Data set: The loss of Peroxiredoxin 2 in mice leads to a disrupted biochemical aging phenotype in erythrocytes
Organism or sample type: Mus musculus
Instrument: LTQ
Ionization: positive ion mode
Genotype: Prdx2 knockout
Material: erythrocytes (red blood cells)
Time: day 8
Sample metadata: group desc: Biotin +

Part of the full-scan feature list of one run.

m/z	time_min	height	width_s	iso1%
217.1	3.18	2.2e6	2	12
442.0	3.25	8.8e4	2	46
327.1	3.26	2.9e5	2	20
151.1	3.41	1.5e6	2	17
150.2	3.41	1.7e5	3	-
173.0	3.41	1.0e5	17	-
124.1	3.51	7.3e4	21	-
446.9	3.54	7.9e4	3	-
199.0	3.55	4.5e6	2	16
182.2	3.55	1.7e6	2	13
204.1	3.55	5.4e5	3	19
382.9	3.55	1.4e5	3	-
377.9	3.55	1.2e5	3	-
423.1	3.55	8.6e4	2	-
377.1	3.55	8.6e4	3	-
383.9	3.55	8.2e4	2	-
425.2	3.55	7.3e4	2	-
580.0	3.55	7.2e4	2	-
198.0	3.56	1.4e7	2	-
181.1	3.56	6.4e6	2	-
203.1	3.56	1.8e6	2	-
180.2	3.56	9.1e5	2	-
135.2	3.56	7.7e5	3	-
377.4	3.56	3.2e5	2	18
136.2	3.56	1.8e5	4	15
360.8	3.56	1.4e5	2	-
445.9	3.56	1.2e5	3	-
579.0	3.56	1.2e5	2	-
239.8	3.56	9.2e4	2	-
315.0	3.56	8.9e4	2	-
179.2	3.56	8.6e4	4	-
361.8	3.56	7.8e4	2	-
202.1	3.57	2.1e5	3	-
417.3	3.57	9.8e4	4	-
173.0	3.64	1.2e5	87	-
190.0	3.64	8.7e4	3	-
463.9	3.65	8.5e4	2	25
315.9	3.77	1.4e5	2	21
150.1	3.79	2.3e5	3	-
361.1	3.91	1.2e5	2	24
206.1	3.92	1.0e5	2	-
288.2	3.94	2.2e5	2	18
212.0	4.18	1.8e6	2	25
195.1	4.18	4.1e5	2	-
195.9	4.18	1.6e5	24	-
217.1	4.18	1.3e5	2	-
253.9	4.18	8.7e4	2	-
278.2	4.21	1.2e7	2	21
591.0	4.21	1.1e5	2	-
394.5	4.34	9.3e4	6	-
169.1	4.44	8.7e4	92	-
226.0	4.57	1.0e6	2	-
227.0	4.57	3.4e5	2	19
225.3	4.57	2.0e5	3	-
209.2	4.57	1.7e5	2	-
231.1	4.57	1.3e5	2	-
316.3	4.59	7.9e4	2	25
390.0	4.59	2.2e5	2	-
389.0	4.59	1.5e5	2	-
391.1	4.59	1.0e5	2	27
514.1	4.60	1.4e5	2	22
394.5	4.60	9.5e4	11	-
330.9	4.62	4.5e5	2	-
332.0	4.62	2.3e5	2	-
314.1	4.62	1.7e5	2	-
336.2	4.62	1.3e5	2	-
333.0	4.62	1.0e5	2	36
315.1	4.62	9.0e4	2	-
268.2	4.63	1.3e5	2	-
330.0	4.63	1.2e5	2	-
269.2	4.63	7.5e4	2	-
615.2	4.65	3.4e5	2	37
223.0	4.68	3.3e5	2	20
440.1	4.72	8.1e4	3	-
576.5	4.72	8.1e4	3	-
727.1	4.73	7.7e4	2	-
595.1	4.74	1.3e5	3	36
594.2	4.74	1.3e5	2	42
738.2	4.74	8.1e4	2	49
603.0	4.74	2.2e5	2	51
484.2	4.74	9.0e4	2	26
611.8	4.75	2.4e5	2	64
620.6	4.76	3.1e5	2	-
621.5	4.76	2.1e5	2	61
771.3	4.76	1.4e5	2	-
617.1	4.76	7.8e4	2	24
629.4	4.76	2.8e5	2	53
782.2	4.76	1.1e5	2	-
626.0	4.76	9.9e4	2	37
638.2	4.77	3.1e5	2	63
631.3	4.77	1.3e5	2	16
793.1	4.77	1.0e5	2	74
627.9	4.77	9.6e4	2	-
634.8	4.77	9.5e4	2	-
528.3	4.77	8.7e4	2	37
647.1	4.78	3.4e5	2	60
543.0	4.78	1.4e5	2	39
804.3	4.78	1.3e5	2	50
655.8	4.78	4.1e5	2	57
549.6	4.78	2.3e5	2	45
815.2	4.78	1.7e5	2	-
652.3	4.78	1.1e5	2	-
171.2	4.78	9.2e4	3	-
188.0	4.78	7.8e4	2	-
664.8	4.79	4.0e5	2	55
556.9	4.79	2.1e5	2	-
557.7	4.79	1.8e5	2	-
666.6	4.79	1.8e5	2	26
661.2	4.79	1.3e5	2	43
558.5	4.79	1.2e5	2	-
827.4	4.79	1.2e5	2	51
654.2	4.79	9.1e4	2	-
158.2	4.79	8.9e4	2	-
673.5	4.80	5.6e5	2	55
682.3	4.80	4.7e5	2	64
571.7	4.80	3.8e5	2	-
564.2	4.80	3.4e5	2	-
572.4	4.80	2.5e5	2	-
565.0	4.80	2.1e5	2	56
837.2	4.80	1.6e5	2	-
670.0	4.80	1.4e5	2	38
678.7	4.80	1.2e5	1	-
849.3	4.80	1.1e5	2	49
561.4	4.80	8.1e4	3	-
672.1	4.80	7.5e4	3	-
691.0	4.80	4.2e5	2	53
579.8	4.80	3.7e5	2	-
684.1	4.80	2.2e5	2	38
573.2	4.80	1.6e5	2	-
256.1	4.80	1.4e5	3	-
576.1	4.80	1.2e5	3	-
244.2	4.80	1.1e5	2	-
680.9	4.80	1.0e5	2	-
677.3	4.80	8.0e4	2	-
699.9	4.81	4.9e5	2	68
587.1	4.81	3.2e5	2	47
586.3	4.81	2.7e5	2	-
691.9	4.81	2.6e5	3	69
614.3	4.81	2.0e5	3	-
696.3	4.81	1.7e5	2	-
870.2	4.81	1.4e5	2	-
689.5	4.81	1.3e5	2	-
859.2	4.81	1.3e5	2	-
872.5	4.81	1.2e5	2	-
686.0	4.81	1.0e5	2	-
581.9	4.81	9.3e4	2	-
583.2	4.81	8.8e4	2	-
590.2	4.81	7.4e4	3	-
616.3	4.82	1.7e6	2	40
601.1	4.82	4.0e5	2	-
708.7	4.82	3.7e5	2	-
593.6	4.82	3.6e5	2	-
594.5	4.82	3.2e5	1	54
709.6	4.82	3.0e5	2	73
590.7	4.82	1.9e5	2	-
881.2	4.82	1.1e5	2	-
706.0	4.82	1.0e5	2	-
707.2	4.82	1.0e5	2	-
583.8	4.82	9.9e4	1	43
702.8	4.82	7.8e4	1	-
698.3	4.82	7.2e4	2	-
608.4	4.82	6.3e5	2	-
615.6	4.82	5.4e5	1	-
726.4	4.82	4.7e5	2	68
717.5	4.82	4.0e5	2	68
601.9	4.82	3.5e5	2	47
598.2	4.82	1.6e5	2	-
716.0	4.82	1.5e5	2	-
722.8	4.82	1.5e5	2	51
892.3	4.82	1.4e5	2	-
611.5	4.82	1.1e5	2	-
448.1	4.82	1.0e5	2	34
600.5	4.82	8.8e4	5	-
735.1	4.83	3.4e5	2	63
743.9	4.83	3.2e5	2	-
744.9	4.83	2.7e5	2	56
610.0	4.83	2.3e5	2	-
605.6	4.83	1.7e5	2	-
740.3	4.83	1.4e5	2	-
613.5	4.83	1.1e5	2	-
914.3	4.83	1.0e5	2	90
624.1	4.84	3.6e5	2	27
632.0	4.84	3.5e5	2	-
752.7	4.84	3.3e5	2	71
634.7	4.84	1.5e5	2	-
749.3	4.84	1.2e5	2	42
628.3	4.84	1.2e5	3	-
620.3	4.84	1.1e5	2	-
633.6	4.84	8.8e4	2	-
936.3	4.84	7.6e4	2	-
645.5	4.84	8.0e5	3	19
637.7	4.84	5.6e5	2	57
652.4	4.84	4.5e5	1	51
770.3	4.84	4.2e5	2	59
779.1	4.84	3.7e5	1	-
630.3	4.84	3.7e5	2	52
761.5	4.84	3.2e5	2	70
555.8	4.84	2.7e5	2	-
568.2	4.84	2.3e5	2	38
642.2	4.84	1.5e5	2	58
